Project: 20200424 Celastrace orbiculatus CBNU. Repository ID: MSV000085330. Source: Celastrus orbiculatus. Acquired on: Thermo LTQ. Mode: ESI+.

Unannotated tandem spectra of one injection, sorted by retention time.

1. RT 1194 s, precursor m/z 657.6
  639.6,100
  621.6,16
  613.6,7
  603.7,3
  513.6,8
  503.5,3
  487.7,4
  469.5,3
  453.4,3
  449.5,10
  443.3,13
  429.5,11
  427.5,4
  425.5,6
  413.3,3
  353.6,2
  329.3,3
  301.4,3

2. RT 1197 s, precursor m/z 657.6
  639.5,100
  621.6,18
  613.1,5
  603.6,7
  595.6,6
  577.7,6
  515.5,4
  513.4,5
  487.7,5
  449.2,4
  443.4,10
  431.4,4
  429.4,16
  425.4,4
  411.5,4
  389.4,4
  331.4,5
  269.1,5

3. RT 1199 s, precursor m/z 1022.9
  973.7,14
  955.8,100
  937.7,82
  919.8,6
  741.7,52
  671.7,18
  657.5,99
  653.6,12
  639.5,85
  621.5,48
  603.6,7
  595.6,7
  531.5,6
  515.4,10
  449.4,46
  443.4,7
  431.4,8
  429.4,9

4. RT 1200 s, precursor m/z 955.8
  938.4,3
  937.7,100
  919.8,2
  741.6,47
  657.7,4
  653.8,5
  639.6,20
  621.7,7
  603.6,3
  595.7,2
  545.6,2
  533.7,2
  497.4,5
  469.5,2
  443.4,3
  425.5,5
  331.2,4
  301.1,2

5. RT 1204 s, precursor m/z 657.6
  639.6,100
  621.6,17
  613.7,6
  577.9,5
  557.5,4
  543.6,7
  531.4,4
  513.5,5
  471.4,7
  451.4,6
  449.3,5
  443.6,5
  429.5,5
  425.4,11
  405.4,4
  331.3,4
  329.3,4
  319.4,4

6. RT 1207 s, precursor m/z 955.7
  937.9,100
  741.5,71
  731.8,3
  727.8,4
  657.4,6
  639.6,26
  621.6,11
  603.5,5
  589.4,2
  577.7,5
  513.6,4
  497.4,12
  439.0,2
  437.5,3
  433.5,3
  425.4,3
  411.3,3
  301.1,5

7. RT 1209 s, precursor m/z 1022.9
  973.7,10
  955.7,100
  937.7,72
  741.7,56
  671.7,15
  657.6,100
  653.6,12
  639.6,81
  635.6,5
  621.5,41
  603.5,7
  515.4,9
  497.5,6
  449.4,43
  443.5,8
  431.5,6
  425.4,6
  331.3,5

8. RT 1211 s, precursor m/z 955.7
  937.8,100
  772.0,3
  741.6,48
  727.6,3
  657.5,7
  639.5,17
  621.5,9
  557.6,3
  553.6,2
  515.5,2
  511.5,2
  497.3,3
  473.3,3
  449.7,3
  443.4,5
  425.6,4
  399.4,2
  319.3,2

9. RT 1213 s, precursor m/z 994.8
  945.9,8
  927.7,89
  909.8,57
  891.7,5
  713.7,42
  671.6,5
  657.6,100
  639.5,82
  621.6,43
  603.6,8
  531.3,9
  515.3,9
  513.3,6
  449.3,49
  443.3,7
  431.4,6
  429.4,9
  331.2,6

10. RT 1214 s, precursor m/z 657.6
  639.7,100
  621.6,19
  603.6,8
  595.5,5
  577.8,7
  487.4,8
  449.4,18
  443.5,12
  431.3,7
  429.3,12
  425.5,6
  417.6,7
  411.4,4
  403.3,4
  319.2,4
  307.3,5
  253.2,3
  229.2,4

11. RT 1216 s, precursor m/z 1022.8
  973.8,7
  955.7,91
  937.8,83
  919.6,5
  741.6,46
  671.5,12
  657.6,100
  653.6,10
  639.6,76
  621.5,40
  603.6,5
  595.6,5
  531.4,5
  515.4,10
  449.3,45
  443.4,9
  431.5,6
  429.5,5

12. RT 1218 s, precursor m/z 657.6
  639.6,100
  621.5,16
  613.7,11
  581.7,4
  533.3,5
  513.6,5
  503.9,5
  495.3,4
  469.5,8
  443.4,14
  425.3,3
  411.4,3
  331.2,5
  323.4,5
  265.2,5
  243.4,4
  241.3,6
  189.1,4

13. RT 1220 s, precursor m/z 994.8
  945.7,8
  927.7,88
  909.8,77
  713.8,41
  713.1,7
  671.7,4
  657.6,100
  639.5,97
  621.6,40
  603.8,5
  595.6,6
  531.4,5
  515.3,10
  449.3,51
  443.4,10
  431.4,5
  429.4,6
  331.4,4

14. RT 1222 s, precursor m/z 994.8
  945.9,10
  927.7,89
  909.8,68
  713.6,47
  671.6,7
  657.5,100
  639.6,63
  621.6,38
  603.6,6
  601.5,5
  531.2,4
  515.4,7
  497.4,4
  449.4,44
  443.4,9
  429.4,5
  425.4,5
  331.3,4

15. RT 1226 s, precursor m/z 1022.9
  973.8,13
  955.8,96
  937.8,72
  741.7,58
  671.5,15
  657.6,100
  653.6,13
  639.6,88
  621.6,41
  603.6,6
  595.7,8
  515.4,10
  513.4,7
  449.3,39
  443.4,11
  429.4,7
  425.4,8
  331.2,6

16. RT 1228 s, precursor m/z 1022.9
  973.8,10
  955.7,100
  937.7,73
  759.7,5
  741.6,50
  671.5,9
  657.6,86
  653.6,6
  639.6,81
  621.6,42
  603.6,8
  531.5,8
  515.5,5
  497.5,6
  451.5,5
  449.4,51
  443.4,11
  431.3,6

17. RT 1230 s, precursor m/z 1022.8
  973.8,7
  955.8,100
  937.8,85
  741.7,69
  671.5,12
  657.5,99
  653.6,10
  639.6,92
  621.6,51
  603.7,7
  595.7,7
  531.5,5
  515.5,8
  513.5,6
  449.4,44
  443.5,12
  431.3,7
  425.5,7

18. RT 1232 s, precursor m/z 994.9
  945.7,11
  927.7,80
  909.8,78
  731.8,5
  713.6,47
  657.5,100
  639.6,79
  621.5,37
  603.6,10
  531.3,5
  515.4,7
  513.6,5
  497.5,4
  449.4,44
  431.3,8
  429.4,7
  413.5,4
  331.3,5

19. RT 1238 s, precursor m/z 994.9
  945.6,8
  927.7,81
  909.8,50
  731.7,3
  713.6,35
  657.5,100
  639.5,83
  621.5,33
  603.5,5
  595.6,7
  531.6,7
  515.4,7
  513.4,4
  449.4,51
  443.5,5
  431.4,4
  429.4,9
  331.3,6

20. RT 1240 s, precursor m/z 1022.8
  973.8,13
  955.8,84
  937.8,64
  937.2,10
  741.6,43
  671.8,6
  657.6,100
  653.6,7
  639.5,71
  621.6,44
  515.4,8
  463.5,6
  449.4,37
  443.4,9
  431.3,6
  425.4,8
  389.3,10
  331.4,6

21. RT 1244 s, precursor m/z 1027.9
  1011.0,36
  1009.9,100
  997.1,1
  995.9,4
  984.9,7
  984.0,18
  981.9,1
  979.1,3
  977.8,5
  966.7,3
  960.1,1
  781.8,4
  743.7,2
  729.7,5
  711.7,2
  686.1,1
  679.7,2

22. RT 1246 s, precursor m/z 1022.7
  973.8,10
  955.8,100
  937.8,84
  741.7,45
  671.6,10
  657.6,92
  653.6,8
  639.5,97
  635.6,11
  621.6,50
  603.6,11
  595.7,5
  533.3,5
  449.4,54
  433.5,7
  429.4,8
  425.3,5
  331.3,5

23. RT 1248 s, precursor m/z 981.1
  931.8,12
  914.8,6
  913.7,100
  895.7,51
  699.6,36
  657.6,98
  639.6,76
  621.6,39
  603.5,5
  595.6,5
  531.2,8
  515.2,9
  497.4,6
  449.4,41
  431.4,6
  429.3,5
  425.5,6
  405.5,6

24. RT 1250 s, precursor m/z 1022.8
  973.7,7
  955.8,100
  937.6,56
  741.6,43
  671.6,10
  657.6,76
  653.6,7
  639.6,99
  621.6,35
  603.6,7
  577.6,6
  531.4,8
  497.3,8
  449.4,37
  443.5,7
  431.5,6
  387.3,5
  331.3,8

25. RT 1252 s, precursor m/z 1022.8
  973.8,9
  955.7,93
  937.8,69
  759.7,5
  741.7,53
  671.5,14
  657.5,100
  653.7,6
  639.6,89
  635.5,5
  621.6,48
  595.4,5
  515.6,11
  513.5,6
  449.4,55
  443.4,5
  425.4,10
  369.5,5

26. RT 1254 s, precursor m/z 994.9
  945.6,9
  927.7,82
  909.6,65
  891.5,5
  713.6,56
  657.5,100
  639.6,76
  621.5,35
  603.5,9
  595.7,8
  531.3,6
  515.4,11
  449.4,32
  443.4,8
  429.4,10
  413.5,4
  389.5,6
  331.3,5

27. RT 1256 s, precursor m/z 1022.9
  973.7,12
  955.6,94
  937.8,80
  759.8,16
  741.6,52
  689.7,8
  671.6,16
  657.5,100
  639.6,90
  621.6,35
  603.7,14
  531.4,6
  515.4,6
  463.6,6
  449.4,42
  431.4,10
  425.5,11
  387.3,6

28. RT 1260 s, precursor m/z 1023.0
  973.8,13
  955.6,100
  937.6,56
  741.7,50
  671.6,8
  657.5,95
  653.6,12
  639.6,79
  621.6,54
  595.7,8
  531.5,8
  529.5,9
  515.4,10
  513.3,12
  449.3,61
  443.3,7
  431.4,7
  389.4,10

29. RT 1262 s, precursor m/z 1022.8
  1004.8,7
  973.9,13
  955.8,100
  937.8,78
  767.8,6
  741.8,46
  671.7,17
  657.6,96
  653.6,14
  639.6,88
  629.5,8
  621.6,40
  595.7,14
  533.3,9
  515.5,8
  513.6,6
  497.6,12
  449.4,58

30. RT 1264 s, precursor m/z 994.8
  945.9,17
  927.7,100
  909.7,60
  713.7,37
  671.6,4
  657.5,98
  639.6,71
  621.7,42
  577.8,12
  531.5,12
  515.6,10
  449.4,48
  443.4,6
  431.5,7
  429.3,5
  413.4,7
  405.3,5
  349.3,5

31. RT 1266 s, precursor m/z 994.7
  945.6,14
  927.8,84
  909.8,64
  731.7,3
  713.6,29
  657.6,100
  639.5,71
  621.7,24
  601.8,3
  515.4,10
  497.4,4
  451.5,5
  449.4,39
  443.3,4
  431.5,5
  425.4,4
  331.2,7
  319.4,4

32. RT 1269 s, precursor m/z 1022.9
  955.7,91
  937.8,67
  741.6,40
  727.7,5
  671.7,7
  657.7,100
  653.7,19
  639.6,88
  621.6,31
  595.6,6
  577.7,5
  533.5,7
  513.4,7
  497.4,6
  463.5,6
  449.4,45
  425.4,7
  331.1,5

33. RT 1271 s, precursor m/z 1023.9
  956.7,100
  939.0,69
  938.4,24
  742.6,35
  741.7,16
  658.6,83
  657.5,26
  640.6,51
  639.6,28
  622.6,25
  621.6,11
  514.4,6
  449.4,27
  444.3,8
  443.4,6
  412.7,7
  411.4,6
  405.3,7

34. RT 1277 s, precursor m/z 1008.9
  959.8,27
  941.7,100
  923.7,81
  727.7,51
  689.8,10
  667.6,10
  657.6,88
  653.6,19
  639.6,64
  621.9,16
  621.3,43
  613.7,15
  595.7,13
  515.6,22
  471.7,10
  469.7,12
  449.3,52
  373.1,12

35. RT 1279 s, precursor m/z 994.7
  945.8,26
  927.9,100
  927.2,9
  909.6,78
  891.6,10
  713.6,44
  657.6,72
  639.5,83
  621.6,30
  601.5,10
  577.3,25
  471.7,10
  449.5,85
  443.6,10
  431.3,11
  425.6,8
  415.6,10
  319.1,8

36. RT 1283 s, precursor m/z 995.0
  927.8,100
  909.8,50
  891.7,8
  713.6,35
  689.8,6
  671.7,9
  657.6,69
  639.6,82
  621.6,21
  603.7,7
  595.6,17
  515.4,17
  449.5,46
  443.3,6
  431.3,17
  425.5,5
  389.3,5
  331.3,7

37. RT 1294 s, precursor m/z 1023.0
  973.9,10
  955.8,79
  937.9,33
  767.9,7
  741.8,74
  671.6,11
  657.6,100
  653.8,13
  640.2,11
  639.5,89
  621.6,23
  603.3,8
  545.1,16
  531.2,16
  481.6,10
  449.5,65
  439.7,7
  403.5,9

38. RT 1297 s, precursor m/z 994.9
  945.7,7
  927.7,63
  909.7,51
  713.6,28
  657.5,100
  639.5,40
  635.7,8
  621.4,20
  601.9,6
  595.6,9
  533.1,6
  531.3,5
  529.4,7
  515.5,7
  449.4,36
  431.3,7
  425.5,5
  331.4,6

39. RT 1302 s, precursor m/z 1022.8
  974.0,9
  955.8,95
  937.8,49
  741.6,19
  657.7,100
  653.7,7
  653.0,8
  639.5,56
  636.0,9
  621.6,62
  603.5,20
  473.3,17
  463.4,8
  449.4,65
  443.4,9
  431.5,28
  405.6,7
  389.3,11

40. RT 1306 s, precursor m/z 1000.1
  982.9,49
  981.9,100
  969.0,1
  968.1,3
  957.0,7
  955.9,15
  950.9,4
  949.8,4
  938.2,1
  932.3,1
  905.5,2
  753.7,2
  730.6,2
  729.8,5
  685.7,1
  491.7,1

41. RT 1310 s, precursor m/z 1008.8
  965.9,8
  941.7,56
  924.2,33
  923.5,14
  729.9,7
  727.6,54
  657.7,100
  653.7,10
  639.6,94
  623.8,12
  621.7,26
  615.4,9
  531.6,8
  511.6,12
  495.5,13
  451.5,12
  449.3,18
  329.7,9

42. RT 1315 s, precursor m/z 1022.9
  955.8,100
  937.8,62
  741.7,35
  671.7,15
  657.6,95
  653.6,18
  639.6,64
  621.6,56
  615.6,5
  603.6,8
  515.5,15
  513.6,6
  449.4,40
  443.4,20
  431.5,7
  429.6,7
  425.3,6
  423.7,11

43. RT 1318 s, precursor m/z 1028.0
  1011.0,57
  1009.9,100
  997.1,2
  996.0,2
  984.9,9
  983.9,20
  978.9,4
  977.9,10
  961.4,1
  960.2,1
  781.7,3
  744.7,2
  729.8,4
  625.5,1

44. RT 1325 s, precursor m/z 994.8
  951.9,9
  927.8,54
  909.7,62
  713.6,30
  690.0,6
  657.6,100
  639.7,43
  621.4,33
  603.8,10
  597.3,8
  577.7,6
  559.9,7
  485.6,8
  449.4,37
  435.2,5
  425.7,6
  389.5,4
  331.3,6

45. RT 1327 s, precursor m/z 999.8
  982.9,36
  981.9,100
  968.5,3
  967.6,3
  956.9,7
  955.9,8
  950.8,2
  950.0,3
  937.8,2
  933.1,1
  753.8,2
  747.7,1
  730.6,2
  729.7,4
  711.8,1
  660.8,1

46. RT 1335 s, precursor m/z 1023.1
  973.8,16
  955.8,100
  938.2,11
  937.6,61
  741.7,47
  671.5,7
  657.6,62
  639.7,64
  639.0,9
  621.5,25
  617.6,7
  603.7,9
  579.6,8
  463.3,7
  449.4,40
  431.5,10
  369.3,9
  331.3,11

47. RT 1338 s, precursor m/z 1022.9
  973.8,13
  955.7,100
  937.8,93
  767.5,9
  741.6,34
  657.7,85
  653.8,12
  639.7,76
  621.5,32
  613.7,12
  545.7,8
  531.6,8
  469.1,8
  449.4,59
  443.4,20
  431.3,15
  429.4,10
  425.4,8

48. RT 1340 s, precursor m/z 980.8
  937.8,5
  913.8,100
  895.8,84
  699.6,38
  667.6,9
  657.5,90
  639.5,59
  621.7,49
  555.4,9
  531.4,16
  485.6,10
  449.4,55
  435.1,6
  431.5,5
  409.6,9
  371.6,8
  315.2,6
  273.4,7

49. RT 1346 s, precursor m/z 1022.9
  973.8,18
  955.8,100
  937.8,22
  759.8,6
  741.7,40
  671.7,7
  657.6,92
  639.6,85
  629.7,12
  621.5,75
  604.5,7
  595.7,15
  533.4,12
  471.7,5
  463.0,5
  449.4,60
  431.5,7
  413.6,8

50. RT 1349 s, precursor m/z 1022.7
  973.9,15
  955.8,100
  937.8,80
  741.7,61
  671.6,15
  657.6,88
  653.6,12
  639.6,98
  635.5,13
  621.7,56
  618.3,7
  595.7,17
  577.4,8
  531.5,9
  515.2,12
  449.3,55
  443.6,7
  429.5,10

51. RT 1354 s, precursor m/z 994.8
  945.6,26
  927.8,93
  927.2,20
  909.8,62
  713.8,76
  689.6,9
  657.7,95
  639.7,100
  621.6,52
  595.7,10
  577.6,11
  532.5,9
  517.4,14
  515.4,18
  497.4,15
  489.2,8
  449.4,35
  359.6,8

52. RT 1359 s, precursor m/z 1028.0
  1011.0,69
  1009.9,100
  996.9,2
  995.9,3
  985.0,10
  984.0,22
  978.7,2
  977.9,8
  965.9,2
  881.7,1
  783.0,1
  781.8,5
  730.6,1
  729.8,3
  711.9,3

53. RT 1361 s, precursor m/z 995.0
  941.5,8
  927.8,100
  909.7,62
  883.8,10
  713.6,57
  657.7,94
  640.6,10
  639.6,91
  621.6,57
  497.4,13
  469.3,8
  451.6,9
  449.6,36
  448.9,13
  443.4,12
  429.6,12
  375.5,10
  329.6,9

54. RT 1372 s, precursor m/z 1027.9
  1011.5,2
  1010.9,47
  1009.9,100
  995.9,4
  984.0,13
  978.8,6
  977.9,2
  966.3,1
  952.1,1
  934.9,3
  781.8,2
  730.8,1
  729.7,3
  712.7,2
  711.7,1
  685.8,2
  661.5,1

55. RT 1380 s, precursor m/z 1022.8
  1005.8,6
  973.8,23
  955.6,83
  937.8,76
  937.2,9
  919.6,6
  741.6,37
  671.6,13
  657.6,100
  639.6,67
  621.5,31
  603.6,9
  542.0,7
  531.5,6
  515.5,14
  449.4,30
  425.3,6
  389.3,12

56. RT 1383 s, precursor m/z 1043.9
  1026.9,30
  1025.9,85
  1013.0,17
  1011.8,12
  1000.9,26
  1000.0,100
  994.8,9
  993.9,17
  976.0,3
  968.7,2
  798.7,8
  797.5,4
  760.7,4
  746.6,2
  745.7,14
  741.9,2
  727.8,2
  702.3,2

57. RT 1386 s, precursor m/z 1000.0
  982.9,63
  981.9,100
  969.0,2
  967.9,6
  956.9,9
  955.8,9
  950.9,2
  949.9,6
  938.7,2
  938.0,1
  753.7,4
  729.7,2
  630.5,1

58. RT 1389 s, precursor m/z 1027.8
  1011.0,33
  1009.9,100
  995.7,4
  985.0,5
  983.9,13
  977.9,7
  729.8,2

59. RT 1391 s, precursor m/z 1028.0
  1010.9,44
  1009.9,100
  996.0,2
  985.0,10
  983.9,12
  979.0,3
  978.0,5
  965.8,1
  960.1,2
  934.0,1
  782.7,1
  743.6,1
  730.6,1
  729.8,2
  685.6,1

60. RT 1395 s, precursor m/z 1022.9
  973.8,13
  970.1,7
  955.8,93
  937.8,60
  760.0,11
  757.8,7
  741.7,51
  671.8,13
  657.7,100
  639.5,63
  629.6,13
  621.6,36
  603.6,9
  515.2,8
  449.4,57
  443.8,10
  407.6,6
  303.2,7
